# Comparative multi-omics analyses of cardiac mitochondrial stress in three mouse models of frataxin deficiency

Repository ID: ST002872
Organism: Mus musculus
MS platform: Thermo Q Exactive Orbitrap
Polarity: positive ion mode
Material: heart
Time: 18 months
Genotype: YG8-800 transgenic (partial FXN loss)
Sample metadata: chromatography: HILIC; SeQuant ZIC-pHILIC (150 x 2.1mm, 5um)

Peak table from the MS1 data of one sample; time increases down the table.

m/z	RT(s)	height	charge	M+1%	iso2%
713.017	727	2.6e4	-	-	-
352.023	727	2.5e4	-	-	-
191.066	728	1.5e5	-	-	-
212.105	728	9.5e4	-	-	-
390.961	728	9.5e4	-	-	-
257.000	728	8.1e4	-	-	-
174.076	728	8.0e4	-	-	-
235.092	728	7.9e4	-	-	-
212.104	728	6.4e4	-	-	-
253.008	728	6.3e4	-	-	-
223.074	728	5.9e4	-	-	-
284.053	728	5.2e4	-	-	-
375.002	728	5.0e4	-	-	-
405.001	728	4.3e4	-	-	-
425.022	728	4.3e4	-	-	-
181.037	728	4.0e4	-	-	-
480.104	728	3.5e4	-	-	-
259.092	728	2.7e4	-	-	-
582.060	729	2.5e5	1	20	-
701.097	729	1.5e5	1	22	-
732.092	729	1.1e5	-	-	-
754.074	729	8.4e4	-	-	-
187.071	729	8.0e4	-	-	-
255.064	729	7.4e4	-	-	-
450.127	729	6.7e4	-	-	-
191.010	729	5.2e4	-	-	-
342.139	729	4.5e4	-	-	-
689.210	729	4.2e4	-	-	-
229.082	729	3.0e4	-	-	-
225.196	729	2.9e4	-	-	-
340.080	729	2.8e4	-	-	-
356.040	729	2.6e4	-	-	-
126.091	729	2.5e4	-	-	-
269.074	731	1.0e5	-	-	-
771.166	731	7.0e4	-	-	-
191.110	731	3.2e4	-	-	-
508.170	732	1.2e5	1	25	-
184.027	733	1.7e5	-	-	-
497.056	733	1.4e5	-	-	-
261.119	733	7.1e4	-	-	-
209.021	733	4.6e4	-	-	-
337.171	733	3.5e4	-	-	-
884.112	733	2.9e4	-	-	-
176.055	734	1.1e5	-	-	-
600.050	734	8.8e4	-	-	-
622.032	734	6.5e4	-	-	-
315.058	734	5.0e4	-	-	-
519.038	734	4.8e4	-	-	-
466.062	734	4.5e4	-	-	-
157.097	734	3.3e4	-	-	-
97.028	734	3.2e4	-	-	-
198.037	734	3.2e4	-	-	-
110.071	734	2.9e4	-	-	-
383.084	734	2.8e4	-	-	-
227.060	736	8.7e4	-	-	-
987.107	736	6.8e4	1	30	-
315.079	736	5.0e4	-	-	-
132.113	736	4.8e4	-	-	-
136.066	736	3.6e4	-	-	-
339.070	736	2.7e4	-	-	-
347.024	737	1.2e5	-	-	-
210.076	737	2.8e4	-	-	-
309.165	737	2.6e4	-	-	-
293.097	738	1.4e5	-	-	-
774.054	738	6.7e4	-	-	-
285.120	738	4.1e4	-	-	-
250.092	738	3.5e4	-	-	-
234.025	738	3.1e4	-	-	-
591.037	738	3.1e4	-	-	-
667.228	738	2.5e4	-	-	-
342.069	739	3.1e5	1	9	-
257.089	739	3.1e5	1	7	-
205.154	739	2.0e5	1	10	-
684.254	739	1.4e5	-	-	-
569.055	739	1.3e5	-	-	-
639.072	739	1.0e5	-	-	-
423.131	739	8.3e4	-	-	-
327.028	739	4.3e4	-	-	-
536.078	739	2.8e4	-	-	-
735.119	739	2.8e4	-	-	-
684.117	739	2.7e4	-	-	-
752.071	741	3.0e5	1	25	-
97.028	741	7.6e4	-	-	-
732.075	741	7.3e4	-	-	-
194.048	741	6.7e4	-	-	-
213.015	741	4.7e4	-	-	-
775.098	741	4.0e4	-	-	-
156.138	741	3.3e4	-	-	-
423.182	741	2.9e4	-	-	-
322.073	742	8.7e4	-	-	-
278.087	742	4.6e4	-	-	-
383.217	742	4.0e4	-	-	-
225.072	742	2.7e4	-	-	-
348.061	742	2.5e4	-	-	-
214.098	743	1.3e5	-	-	-
213.094	743	8.1e4	-	-	-
288.064	743	4.0e4	-	-	-
125.090	743	3.3e4	-	-	-
196.080	743	3.2e4	-	-	-
177.088	743	2.6e4	-	-	-
